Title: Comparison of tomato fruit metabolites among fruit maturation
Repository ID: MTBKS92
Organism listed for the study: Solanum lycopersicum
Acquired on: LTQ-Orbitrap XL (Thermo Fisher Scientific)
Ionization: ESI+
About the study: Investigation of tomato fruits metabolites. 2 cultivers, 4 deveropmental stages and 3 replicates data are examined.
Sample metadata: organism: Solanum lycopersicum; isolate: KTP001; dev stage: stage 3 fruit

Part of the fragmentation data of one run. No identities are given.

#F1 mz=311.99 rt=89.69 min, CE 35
156.10 3
203.92 8
205.92 8
209.97 3
210.82 2
217.65 2
226.87 3
245.89 39
246.99 6
247.98 17
248.76 3
265.90 2
269.82 41
283.90 100
284.77 3
293.96 9
295.09 5
311.91 72

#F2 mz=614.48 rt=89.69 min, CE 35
176.97 1
220.95 2
264.92 1
309.11 2
327.16 2
371.09 2
397.09 1
415.10 100
448.11 4
449.20 7
596.35 1
597.06 17

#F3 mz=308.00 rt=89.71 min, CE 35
105.84 1
174.94 2
179.98 1
201.90 14
208.00 3
208.90 4
237.92 1
243.94 56
245.00 6
265.86 38
272.10 1
279.91 100
280.90 2
290.07 6
307.92 89

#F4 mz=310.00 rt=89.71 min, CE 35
174.84 1
176.84 2
179.95 2
201.97 4
203.83 10
207.96 3
209.00 2
210.07 2
211.01 2
239.84 1
243.92 19
245.06 3
245.97 36
247.02 4
267.80 45
281.96 100
292.02 3
309.90 91

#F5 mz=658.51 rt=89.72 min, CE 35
221.03 3
264.99 4
309.14 2
353.08 2
371.15 4
415.19 3
459.22 100
641.00 21

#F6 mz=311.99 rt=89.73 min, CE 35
155.95 2
203.83 10
205.95 6
208.29 2
209.26 2
209.97 2
210.90 3
245.93 28
246.97 7
247.96 15
249.00 3
269.77 41
270.76 4
283.85 100
285.04 3
294.05 6
295.13 2
311.89 77

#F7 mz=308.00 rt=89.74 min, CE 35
174.83 3
179.94 3
201.89 17
207.95 4
209.01 6
222.89 1
238.03 1
243.98 59
245.00 8
265.84 43
266.83 1
279.91 100
280.91 2
290.12 5
307.91 93

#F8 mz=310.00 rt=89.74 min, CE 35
177.01 3
201.94 5
203.92 11
208.04 3
209.04 2
209.99 1
211.06 2
225.04 1
239.88 2
243.96 20
245.18 4
245.98 39
247.03 6
267.83 47
281.90 100
282.75 2
292.03 2
309.94 90

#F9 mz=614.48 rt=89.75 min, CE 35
177.05 2
220.89 1
265.01 2
309.08 2
327.12 2
371.22 2
397.18 1
415.09 100
448.24 4
449.19 10
596.45 3
597.11 18

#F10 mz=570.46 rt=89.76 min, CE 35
177.02 2
265.02 1
283.11 2
327.11 1
353.13 1
371.15 100
541.44 4
542.39 1
552.49 5
553.17 25
561.33 1

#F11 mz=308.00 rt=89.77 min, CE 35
174.82 3
179.98 2
201.95 15
207.99 5
209.05 5
216.05 1
222.88 1
237.99 1
243.94 56
244.99 8
265.83 43
279.93 100
281.02 2
290.05 6
307.87 85

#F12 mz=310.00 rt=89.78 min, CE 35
176.93 1
179.89 1
201.95 4
203.90 9
207.93 2
208.97 3
210.08 1
211.01 1
224.91 1
243.88 17
245.90 40
247.03 5
267.84 45
281.90 100
292.05 3
309.87 88

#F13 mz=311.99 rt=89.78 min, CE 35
176.80 3
178.80 2
203.90 8
204.80 2
206.01 4
210.04 2
211.06 4
245.97 38
246.92 5
247.95 22
248.97 4
267.15 2
269.86 39
276.07 2
283.95 100
294.14 6
295.03 5
311.89 83

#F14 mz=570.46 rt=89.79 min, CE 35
176.88 3
265.10 2
283.12 2
327.19 2
353.13 2
371.15 100
539.45 1
541.45 6
552.53 6
553.21 27

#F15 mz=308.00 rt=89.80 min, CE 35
174.88 3
179.92 2
194.91 1
201.88 16
207.96 4
208.98 5
215.97 1
222.98 1
237.85 1
243.94 62
244.95 9
265.81 47
272.08 1
279.90 99
280.89 2
290.09 7
307.87 100

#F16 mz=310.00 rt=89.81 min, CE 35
174.95 1
176.88 2
179.91 2
202.00 5
203.77 10
208.02 3
209.01 4
209.93 1
211.01 2
239.90 1
244.00 17
245.01 3
245.95 36
247.07 4
267.86 45
281.93 100
291.98 2
309.87 90

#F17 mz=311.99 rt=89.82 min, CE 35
155.89 2
203.86 9
205.84 4
209.99 4
210.87 2
245.94 47
246.96 5
247.95 22
249.13 2
254.16 2
269.79 41
270.75 2
276.41 2
283.91 100
285.02 2
294.07 11
295.07 3
311.88 71

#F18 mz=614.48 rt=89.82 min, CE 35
177.10 2
220.93 2
265.06 1
309.08 2
327.13 4
371.13 2
396.94 2
415.15 100
448.24 5
449.16 8
450.23 2
596.62 6
597.26 17

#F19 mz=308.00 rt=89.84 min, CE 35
174.80 2
180.03 3
201.95 15
208.01 5
209.09 4
243.97 56
244.98 7
265.83 41
272.29 1
279.91 100
280.99 1
290.11 6
307.93 86

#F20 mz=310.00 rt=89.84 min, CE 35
174.84 1
176.83 3
201.89 5
203.89 11
207.97 3
209.03 3
210.10 1
224.98 1
239.80 1
241.86 1
243.97 19
245.16 5
245.97 36
247.05 4
267.88 44
281.90 100
292.18 3
309.92 88

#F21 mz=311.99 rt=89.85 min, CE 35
155.97 2
203.93 7
205.79 5
207.91 2
209.90 3
211.00 3
241.81 2
245.89 40
247.14 4
248.00 22
249.07 2
269.91 45
281.99 2
283.87 100
284.97 4
294.07 10
295.01 6
311.92 86

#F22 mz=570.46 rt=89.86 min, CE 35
176.96 2
220.96 1
265.01 2
283.07 1
327.24 2
371.10 100
541.25 3
541.88 2
553.01 29

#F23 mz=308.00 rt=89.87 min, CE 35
174.84 3
179.97 1
201.86 16
207.96 5
209.02 5
216.00 1
243.94 58
245.05 6
265.87 48
272.07 1
279.91 100
281.04 2
290.15 6
307.97 94

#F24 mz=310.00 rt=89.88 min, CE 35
176.95 2
179.95 1
201.86 6
203.98 11
208.05 3
208.98 3
209.94 1
210.90 2
239.92 1
243.96 19
245.21 5
245.94 37
247.05 5
267.86 43
281.92 100
291.98 4
309.89 96

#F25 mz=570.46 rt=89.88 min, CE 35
176.90 2
221.07 2
265.05 2
283.16 2
327.04 2
353.10 1
371.13 100
541.53 6
553.00 30

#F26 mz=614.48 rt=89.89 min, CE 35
177.10 2
220.99 3
264.94 2
309.06 2
327.11 3
371.32 2
397.05 2
415.20 100
448.15 3
449.15 8
596.57 5
597.19 17

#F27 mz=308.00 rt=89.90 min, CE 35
105.87 1
164.11 1
174.90 4
179.98 2
201.87 17
207.97 4
209.06 5
222.87 2
243.98 59
245.06 8
265.84 45
279.95 100
280.94 2
290.11 6
307.92 100

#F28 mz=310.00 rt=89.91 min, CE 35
174.87 1
176.93 3
179.91 2
201.99 7
203.85 10
208.09 3
209.04 3
210.09 1
211.03 1
224.88 2
239.94 2
243.94 17
245.90 43
246.98 5
267.87 41
281.94 100
292.15 3
309.91 99

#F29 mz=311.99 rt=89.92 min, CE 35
155.95 3
176.84 2
203.88 11
205.89 7
209.93 3
211.01 4
245.98 39
246.99 7
247.94 15
252.60 3
254.06 2
265.82 2
269.87 46
281.87 2
283.91 100
293.95 9
295.09 5
311.95 82

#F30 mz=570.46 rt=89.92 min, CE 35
176.86 2
220.97 1
264.95 1
283.20 2
327.20 1
371.13 100
541.42 5
542.27 1
552.43 4
553.03 29
